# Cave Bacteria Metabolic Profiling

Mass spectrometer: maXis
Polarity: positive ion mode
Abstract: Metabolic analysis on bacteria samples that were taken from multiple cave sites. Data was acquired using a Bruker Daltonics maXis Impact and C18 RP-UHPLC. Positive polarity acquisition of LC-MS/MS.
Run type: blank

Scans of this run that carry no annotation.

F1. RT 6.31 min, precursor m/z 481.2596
#Ion m/z,Intensity
481.262,100.00
442.804,11.02
433.000,11.02
427.171,13.05
401.249,10.34
397.140,9.16
386.813,9.49
363.246,11.19
361.203,13.05
359.242,8.98
357.075,9.49
351.247,10.17
341.203,9.49
340.317,11.87
339.218,9.83
335.194,9.66
324.095,8.98
323.234,11.36
323.206,11.52
321.218,10.68
314.110,12.88
292.090,10.34
277.105,9.49
271.129,10.68
260.018,9.66
254.233,11.02
242.287,12.37
228.929,9.32
227.044,8.98
220.987,10.00
217.078,11.69
207.040,10.17
203.063,10.85
186.074,8.98
174.999,11.87
107.049,13.39

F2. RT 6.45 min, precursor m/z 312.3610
#Ion m/z,Intensity
312.363,100.00
298.145,7.76
295.209,8.03
270.321,11.49
268.297,11.08
257.265,7.76
228.130,8.86
222.011,7.62
218.095,8.86
216.867,8.73
215.033,8.45
214.258,8.31
212.151,9.00
211.070,16.35
209.050,7.76
201.083,9.69
200.240,19.81
188.883,9.00
187.109,8.31
185.906,7.62
184.151,8.03
181.057,7.89
178.129,8.03
171.038,8.31
169.058,8.03
166.943,7.89
153.125,8.31
152.983,10.39
145.061,9.42
140.996,9.28
122.067,9.83
121.082,10.94
119.084,7.48
110.978,8.86
110.060,10.66
100.111,7.48

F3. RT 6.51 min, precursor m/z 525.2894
#Ion m/z,Intensity
525.288,100.00
483.940,9.86
468.343,9.44
449.210,8.17
411.234,9.86
404.203,8.45
369.116,9.01
365.288,8.87
354.200,8.03
347.172,11.41
343.323,8.31
339.225,17.75
337.964,9.01
337.205,17.88
336.208,8.59
319.196,17.60
315.167,8.45
313.203,11.83
305.111,7.75
295.158,11.27
284.976,8.17
274.083,7.75
273.096,8.73
253.088,8.59
252.168,7.89
221.126,12.82
203.988,7.75
202.854,8.03
197.034,8.59
195.068,8.45
188.921,10.14
177.027,7.75
149.137,17.47
142.914,8.31
132.995,10.28
124.006,7.75

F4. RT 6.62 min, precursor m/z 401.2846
#Ion m/z,Intensity
401.288,100.00
357.224,6.88
343.174,5.64
341.236,4.54
340.230,8.93
339.273,4.61
339.215,25.83
338.347,4.68
338.215,4.32
337.206,7.03
333.120,4.83
321.209,6.00
307.086,4.76
305.927,5.12
296.295,45.09
284.268,6.08
283.341,4.90
283.264,10.83
279.207,6.15
247.968,4.90
231.091,4.61
213.127,5.49
211.057,4.24
203.001,4.98
197.016,4.46
159.982,4.54
151.093,4.46
148.185,4.39
147.119,5.05
132.004,4.90
128.996,4.17
123.084,4.54
121.099,4.39
109.104,4.32
95.084,4.46
89.058,4.32

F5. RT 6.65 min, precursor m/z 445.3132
#Ion m/z,Intensity
445.312,100.00
383.085,6.26
359.238,6.71
358.237,7.85
337.196,11.49
303.180,7.73
295.238,7.40
289.135,6.37
283.261,6.48
283.187,7.06
283.164,7.51
283.113,6.71
281.250,6.94
279.101,8.19
264.073,6.60
240.994,6.26
233.144,6.94
219.068,7.06
205.014,7.62
204.932,7.40
200.229,7.06
191.118,7.17
181.056,6.26
177.167,6.94
164.986,7.06
157.984,7.62
155.937,8.31
151.071,8.42
145.020,8.87
133.090,8.53
133.064,6.37
128.957,7.62
123.957,8.65
119.086,6.71
97.105,6.94
89.063,10.47

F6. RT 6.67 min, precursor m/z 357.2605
#Ion m/z,Intensity
357.260,100.00
355.286,9.99
345.205,11.00
337.214,13.02
336.198,8.97
335.209,18.27
333.165,10.32
327.183,13.20
324.260,9.31
319.207,23.35
319.183,17.43
317.179,15.06
313.209,11.00
309.180,9.14
272.151,9.47
271.060,10.66
268.296,9.47
267.154,8.97
266.093,10.66
264.109,10.83
251.099,9.99
247.081,10.15
247.059,13.71
209.033,10.32
199.064,9.14
198.226,11.17
196.972,9.99
193.086,9.64
191.179,9.99
181.118,10.83
181.027,11.00
153.005,13.71
142.990,9.47
141.029,9.47
128.987,12.85
121.110,9.64

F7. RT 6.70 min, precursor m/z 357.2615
#Ion m/z,Intensity
357.261,100.00
355.281,14.95
339.214,24.87
337.251,9.91
337.208,36.35
335.185,10.44
331.210,16.52
319.191,12.00
317.229,10.09
297.198,11.83
287.041,10.26
278.059,10.44
261.123,13.22
249.876,9.56
242.206,9.74
239.147,10.09
233.898,11.83
233.038,9.56
223.076,12.70
215.896,10.96
211.084,10.09
208.074,11.30
193.039,10.61
190.048,10.61
158.037,9.56
135.992,10.26
135.967,9.74
128.139,12.35
125.102,16.70
121.104,11.65
113.029,10.44
109.101,11.65
105.068,9.91
99.058,10.26
93.071,13.56
91.057,14.61

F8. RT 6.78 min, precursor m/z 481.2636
#Ion m/z,Intensity
481.263,100.00
463.699,9.15
436.206,8.69
407.903,9.15
401.234,9.91
389.812,9.91
385.360,9.91
372.798,12.35
349.264,8.69
339.214,8.23
338.153,11.13
337.236,11.28
337.207,17.69
323.229,8.23
320.241,8.39
319.190,8.54
303.014,10.06
300.986,10.21
274.990,10.21
265.166,10.36
243.091,9.45
227.056,9.45
212.055,8.54
197.061,8.54
194.954,9.30
193.945,9.30
193.055,8.23
189.188,8.23
165.978,8.23
163.023,9.00
156.989,11.58
147.088,10.21
127.041,10.21
118.013,9.75
117.088,10.21
97.101,10.52

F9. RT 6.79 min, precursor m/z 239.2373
#Ion m/z,Intensity
228.073,35.55
222.147,26.66
221.076,30.00
201.240,32.23
200.236,44.43
199.067,33.33
197.988,30.57
195.090,33.89
191.110,29.44
186.219,100.00
184.214,28.88
181.005,36.11
179.056,28.88
169.037,32.79
167.143,38.33
161.060,27.22
158.188,61.13
156.892,33.33
152.953,33.33
142.159,34.45
141.003,32.79
139.006,31.67
136.087,31.10
133.971,40.55
130.168,57.23
123.065,31.67
121.101,45.56
121.066,26.66
120.902,35.01
113.958,29.44
110.060,42.21
107.049,28.88
97.992,45.56
95.018,38.33
93.067,46.66
81.072,35.01

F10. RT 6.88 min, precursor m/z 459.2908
#Ion m/z,Intensity
459.294,100.00
415.251,5.38
415.180,6.54
413.282,11.63
366.157,6.35
357.224,5.38
339.222,7.98
338.216,6.45
337.205,12.02
331.219,5.29
325.112,5.38
322.303,5.67
319.212,5.38
318.164,5.48
317.204,6.15
316.203,7.50
305.247,5.29
296.828,6.73
290.106,5.67
288.879,6.63
262.129,6.54
261.020,5.77
229.070,6.83
215.138,6.73
209.078,5.77
200.238,5.67
199.173,5.29
196.069,5.38
194.977,5.29
187.002,5.96
163.148,6.15
155.041,5.77
141.073,5.96
138.061,5.19
134.956,6.06
119.093,7.60

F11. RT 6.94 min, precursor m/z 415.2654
#Ion m/z,Intensity
415.267,100.00
352.272,6.40
338.207,6.73
337.202,8.08
331.216,8.08
330.362,8.19
327.183,6.85
325.262,6.62
321.214,10.21
321.187,6.96
317.176,9.88
313.206,9.65
301.138,14.82
297.277,6.96
292.161,8.53
266.060,7.52
264.041,6.85
257.103,7.07
255.119,8.42
216.077,6.62
211.084,6.96
206.968,7.18
202.894,6.62
189.008,6.73
185.012,7.07
181.008,6.96
178.163,6.73
170.003,6.29
156.995,7.86
149.138,9.65
133.930,7.63
132.004,8.53
131.003,7.29
122.983,6.40
114.924,6.96
103.062,8.08

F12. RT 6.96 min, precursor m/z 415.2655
#Ion m/z,Intensity
415.267,100.00
390.206,5.73
374.224,5.47
349.212,5.38
337.197,5.82
336.186,10.05
332.216,5.55
331.217,6.09
330.163,7.76
316.998,6.17
313.207,11.99
295.197,10.41
295.074,6.00
257.103,6.62
252.237,5.47
251.099,5.73
216.978,5.55
205.011,5.91
204.022,5.73
204.002,6.44
201.164,5.91
197.119,5.47
191.044,6.26
189.008,8.38
184.961,5.91
183.989,5.82
175.989,5.38
174.986,6.00
173.051,5.91
166.027,5.47
161.140,6.52
159.023,5.91
154.951,5.91
119.088,5.38
91.053,5.29
81.068,5.47

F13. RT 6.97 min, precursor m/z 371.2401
#Ion m/z,Intensity
371.243,100.00
369.380,12.13
369.346,9.81
369.196,8.58
337.212,9.54
333.164,10.22
331.219,8.72
328.990,8.72
325.338,10.90
324.384,8.58
324.324,19.62
313.205,9.54
295.192,8.72
288.176,8.72
255.036,11.31
241.050,8.86
239.958,9.13
198.120,8.99
196.024,8.45
170.100,9.40
166.016,9.27
160.120,13.07
152.008,9.54
147.117,14.86
141.010,10.63
135.112,9.81
133.112,9.54
131.004,8.99
126.936,9.94
122.110,9.13
119.089,8.58
118.939,8.72
109.101,12.26
107.085,8.45
105.072,10.22
91.052,9.13

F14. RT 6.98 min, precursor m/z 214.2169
#Ion m/z,Intensity
214.216,100.00
200.933,7.81
198.235,5.48
189.076,7.14
184.985,8.97
172.152,10.96
170.096,9.14
168.089,8.14
163.071,5.15
159.008,7.14
156.096,8.47
155.888,7.97
154.864,6.98
149.947,8.14
145.072,8.47
144.140,9.64
141.071,9.30
139.020,6.65
135.055,4.82
133.929,17.94
131.129,7.97
130.123,27.42
125.060,7.64
118.967,6.48
118.922,6.15
116.974,10.96
110.978,6.31
109.987,7.81
109.028,7.31
100.025,10.63
99.101,13.45
93.068,11.13
92.903,19.43
90.903,14.78
89.904,5.15
83.053,13.95

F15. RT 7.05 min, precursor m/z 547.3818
#Ion m/z,Intensity
547.381,100.00
520.080,5.70
515.282,5.41
513.100,5.22
509.092,5.22
505.380,5.60
502.039,6.84
481.363,7.50
471.351,5.13
430.114,6.27
421.856,5.41
393.083,5.70
382.234,6.08
380.231,5.13
346.217,6.08
339.222,10.06
338.199,5.79
337.206,7.98
334.160,5.70
317.193,5.79
315.200,5.32
289.098,5.03
287.077,5.60
277.248,6.17
271.316,5.60
271.041,5.51
270.318,7.22
251.052,5.70
249.075,6.93
229.089,6.08
226.102,7.12
223.049,5.32
209.076,5.51
194.857,5.89
133.087,5.03
86.098,5.98

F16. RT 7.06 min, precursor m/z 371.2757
#Ion m/z,Intensity
371.276,100.00
369.364,9.35
327.209,4.95
326.325,6.34
325.332,5.10
324.328,25.88
307.184,4.71
297.994,5.33
275.236,5.10
269.097,4.71
254.066,5.02
243.162,5.33
221.112,5.26
215.186,10.13
212.162,5.56
201.168,5.02
200.126,5.33
193.036,5.87
191.096,4.95
183.146,5.18
181.185,5.02
167.012,5.10
159.117,5.18
154.064,5.02
149.961,5.80
147.117,5.56
135.129,5.18
135.113,4.64
133.102,6.34
124.088,4.79
121.099,5.26
110.982,6.41
109.101,5.26
109.035,4.95
95.087,9.97
84.047,5.49

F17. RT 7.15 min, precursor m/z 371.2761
#Ion m/z,Intensity
371.277,100.00
343.172,6.51
324.326,14.33
324.259,7.62
319.188,9.42
313.211,10.52
311.319,6.21
311.289,11.52
261.158,7.62
261.093,6.51
253.119,7.42
240.143,6.71
235.069,8.51
212.924,6.01
191.041,6.62
179.173,6.11
175.149,11.82
174.140,5.91
168.867,6.11
161.135,15.83
157.929,6.51
155.984,6.01
155.104,6.01
147.116,8.51
136.988,5.91
135.116,6.41
133.104,6.51
121.099,7.31
119.082,12.02
115.928,7.42
110.106,6.51
105.074,6.41
97.107,7.62
95.088,14.73
93.069,10.22
91.056,6.31

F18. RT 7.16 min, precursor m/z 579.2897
#Ion m/z,Intensity
517.250,6.46
484.123,7.24
425.115,5.29
407.209,5.19
341.271,5.78
340.229,11.36
339.220,15.48
337.204,8.23
322.222,5.39
321.208,7.84
319.197,5.88
319.154,5.29
313.195,8.62
309.037,6.66
303.876,6.37
303.139,12.83
302.207,7.15
302.145,22.03
301.142,100.00
299.173,7.05
298.357,5.39
298.117,5.68
297.054,6.27
275.044,7.05
270.314,5.09
233.065,6.46
217.078,5.48
201.232,5.68
174.127,5.19
163.092,7.24
151.027,5.29
133.971,5.19
124.955,7.74
121.082,6.46
114.954,5.58
70.055,5.48

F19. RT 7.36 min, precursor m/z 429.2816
#Ion m/z,Intensity
429.281,100.00
371.161,4.98
353.192,2.85
344.322,2.39
339.222,2.47
331.215,2.39
326.162,2.20
325.319,4.49
324.329,18.51
321.024,2.20
317.214,2.24
311.298,3.88
292.025,2.39
288.149,2.20
280.078,2.43
273.172,2.28
255.045,2.55
245.066,2.24
237.033,2.17
213.040,2.17
193.926,2.70
191.055,2.17
179.008,2.32
176.987,2.77
171.022,2.28
167.078,2.51
157.909,2.17
140.988,2.24
138.985,2.24
135.122,2.24
133.080,2.96
125.024,2.51
119.085,2.55
91.052,2.55
86.106,2.51
79.059,2.77

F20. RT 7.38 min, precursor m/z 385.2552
#Ion m/z,Intensity
385.255,100.00
383.224,12.74
365.264,3.23
360.251,3.00
356.215,3.12
339.236,4.68
338.380,3.89
338.208,3.28
333.246,3.17
319.122,3.06
314.212,3.00
307.062,3.51
287.932,3.00
280.291,3.12
278.842,3.34
273.162,3.28
256.208,3.12
253.090,3.39
245.122,3.39
228.040,3.62
227.104,3.34
224.993,3.78
217.884,3.23
211.060,3.12
188.145,3.00
179.181,3.84
171.074,4.06
165.088,3.51
165.057,3.39
157.024,3.89
154.933,3.39
153.032,4.01
133.966,3.00
127.037,3.00
115.052,3.06
109.066,5.23

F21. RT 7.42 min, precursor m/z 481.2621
#Ion m/z,Intensity
481.263,100.00
469.117,9.85
435.265,11.02
419.112,9.68
405.198,9.01
394.960,8.68
375.255,9.68
359.229,9.52
355.229,9.68
343.029,9.52
341.235,10.52
339.108,9.68
331.096,8.68
323.991,10.69
310.979,8.51
283.823,10.69
261.903,10.02
254.123,9.35
221.032,9.18
216.060,10.35
215.059,10.85
212.985,9.01
197.008,10.35
194.982,10.18
189.016,9.18
184.116,9.35
181.083,8.68
174.080,9.85
173.027,13.85
168.999,9.52
168.020,12.85
149.990,8.85
146.068,8.85
131.006,9.35
122.074,10.69
88.081,10.69

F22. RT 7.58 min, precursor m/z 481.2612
#Ion m/z,Intensity
481.263,100.00
479.354,8.36
461.418,9.55
446.715,9.41
430.918,8.36
429.120,8.95
357.229,11.64
349.126,9.70
311.961,7.76
311.210,8.36
307.003,10.60
297.139,7.76
274.973,9.55
258.984,7.76
247.984,9.25
245.044,9.41
243.302,7.61
242.273,9.11
239.103,8.36
236.999,7.76
225.164,9.25
215.015,8.36
205.025,8.21
200.874,7.91
199.053,7.76
196.857,9.85
186.008,9.85
182.026,11.19
179.186,7.91
170.088,7.76
163.902,10.30
161.067,9.25
161.026,11.19
151.149,9.70
110.978,8.21
80.945,9.85

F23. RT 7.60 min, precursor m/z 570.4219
#Ion m/z,Intensity
537.301,45.52
534.163,39.56
533.116,40.30
525.407,53.74
443.143,50.74
415.008,38.82
395.158,39.56
390.937,39.56
376.195,69.43
375.270,42.56
371.231,60.47
345.226,40.30
339.845,38.82
313.293,43.30
312.752,38.82
295.214,39.56
294.111,45.52
275.179,41.04
274.115,42.56
266.160,43.30
263.066,47.04
245.054,40.30
221.141,53.00
205.105,91.04
199.203,100.00
177.927,50.74
177.120,44.04
155.189,44.78
137.065,51.52
133.086,79.83
132.959,52.26
124.083,55.22
115.964,52.26
113.132,55.99
89.065,68.65
85.098,47.78

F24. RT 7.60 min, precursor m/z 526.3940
#Ion m/z,Intensity
526.390,52.72
437.063,48.85
408.811,53.49
355.173,58.89
343.219,82.93
337.211,100.00
327.194,66.68
322.233,55.05
318.980,45.75
317.172,44.95
307.191,48.05
301.949,44.95
296.157,55.82
265.185,52.72
231.021,56.59
211.101,45.75
211.068,44.18
196.071,45.75
191.016,48.85
190.004,57.35
187.027,44.18
183.065,48.05
180.033,55.82
177.121,85.29
174.910,51.15
162.030,50.38
159.969,48.85
155.087,58.89
151.095,45.75
149.074,44.18
135.108,48.05
130.163,48.85
118.082,53.49
117.053,51.15
115.966,55.82
113.130,48.85

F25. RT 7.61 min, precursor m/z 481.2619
#Ion m/z,Intensity
481.261,100.00
479.272,8.80
424.255,8.95
424.181,10.19
412.126,8.64
389.818,11.27
383.669,10.96
373.234,8.80
369.035,10.03
367.811,9.88
363.292,8.64
351.262,8.64
340.203,9.11
333.155,9.72
325.818,8.49
321.235,15.43
317.172,8.80
315.786,9.26
315.087,9.11
314.790,8.95
308.946,9.11
284.087,10.19
264.128,10.19
248.952,8.64
243.302,10.34
240.189,8.49
227.878,8.95
203.066,9.88
201.236,8.64
187.008,8.49
184.999,8.80
183.082,8.64
173.998,8.64
158.935,8.49
139.926,9.41
125.028,8.18

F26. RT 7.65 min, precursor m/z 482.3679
#Ion m/z,Intensity
470.458,36.76
458.369,38.71
446.090,46.46
445.859,37.41
373.828,40.65
365.040,37.41
341.210,40.65
333.157,38.71
317.190,49.68
306.993,44.52
294.965,45.81
293.254,40.01
283.173,54.84
253.062,44.52
235.021,38.71
221.135,36.12
205.103,54.19
204.044,40.01
195.121,100.00
190.015,40.65
189.006,37.41
180.872,47.08
177.108,43.87
172.004,39.36
168.051,37.41
165.162,40.65
157.889,36.12
135.113,41.92
133.087,68.40
123.091,49.68
121.099,40.01
117.093,37.41
117.071,38.71
89.066,40.65
88.074,40.01
76.994,36.12

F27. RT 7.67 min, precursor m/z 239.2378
#Ion m/z,Intensity
219.881,22.85
212.084,16.19
206.132,30.00
200.253,23.80
194.128,20.00
190.943,24.76
190.007,27.15
186.220,100.00
179.072,19.52
179.027,16.19
174.918,26.20
172.999,16.66
170.098,23.80
158.187,64.31
156.883,18.57
156.201,23.33
155.972,30.96
154.017,21.90
142.155,31.42
133.971,18.57
131.075,20.47
131.006,20.47
128.072,38.57
127.012,20.00
117.959,19.04
117.072,37.62
116.993,30.00
115.966,20.95
105.072,28.10
105.035,29.52
104.988,37.13
104.949,16.66
102.129,53.32
100.008,20.47
93.073,45.24
91.050,33.81

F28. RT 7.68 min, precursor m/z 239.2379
#Ion m/z,Intensity
237.150,37.16
222.038,21.56
221.073,21.56
218.007,23.39
213.087,21.11
211.922,22.02
210.922,29.81
209.081,24.77
201.083,25.68
200.240,40.36
194.929,22.94
192.109,31.20
191.108,31.20
184.202,31.20
184.101,27.98
179.117,21.56
158.193,100.00
156.171,25.22
155.962,23.85
154.936,22.47
153.975,22.47
142.188,35.33
142.162,68.80
137.965,26.61
137.093,25.22
136.937,33.94
134.972,21.11
115.058,30.27
114.137,35.33
113.058,29.35
112.097,29.35
102.092,25.68
99.046,22.02
90.044,25.22
85.943,37.16
69.036,21.56

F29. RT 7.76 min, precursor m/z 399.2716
#Ion m/z,Intensity
399.270,100.00
397.187,3.82
397.144,3.70
351.161,5.24
339.216,6.29
337.335,3.94
336.653,3.63
333.825,3.70
324.882,3.63
321.204,4.19
317.065,4.56
296.296,10.53
254.944,3.82
239.122,3.63
225.042,3.63
214.034,4.25
206.006,3.94
205.011,3.76
185.011,3.63
183.011,4.62
182.907,3.82
181.046,4.07
177.029,3.82
176.984,4.68
173.027,4.13
159.012,3.76
158.044,4.50
147.138,4.81
147.121,4.19
147.076,3.70
139.003,5.48
131.950,4.07
107.960,4.13
106.066,3.94
104.086,3.63
87.990,4.93

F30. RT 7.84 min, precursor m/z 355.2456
#Ion m/z,Intensity
355.247,100.00
353.264,9.05
339.262,10.03
331.208,10.36
324.324,10.03
317.200,9.87
310.832,9.21
302.793,11.18
287.151,14.81
285.053,11.18
272.023,11.02
254.132,9.05
228.151,9.05
217.005,9.05
216.077,9.05
212.985,9.21
203.886,9.38
201.994,9.54
176.023,9.70
166.981,19.90
165.054,19.57
161.105,9.05
148.083,10.03
143.969,12.50
139.043,9.70
129.066,9.05
127.147,11.51
123.113,11.84
121.103,9.70
121.051,11.18
115.966,9.70
112.044,11.02
111.120,9.70
105.073,14.97
82.061,10.36
49.071,10.53
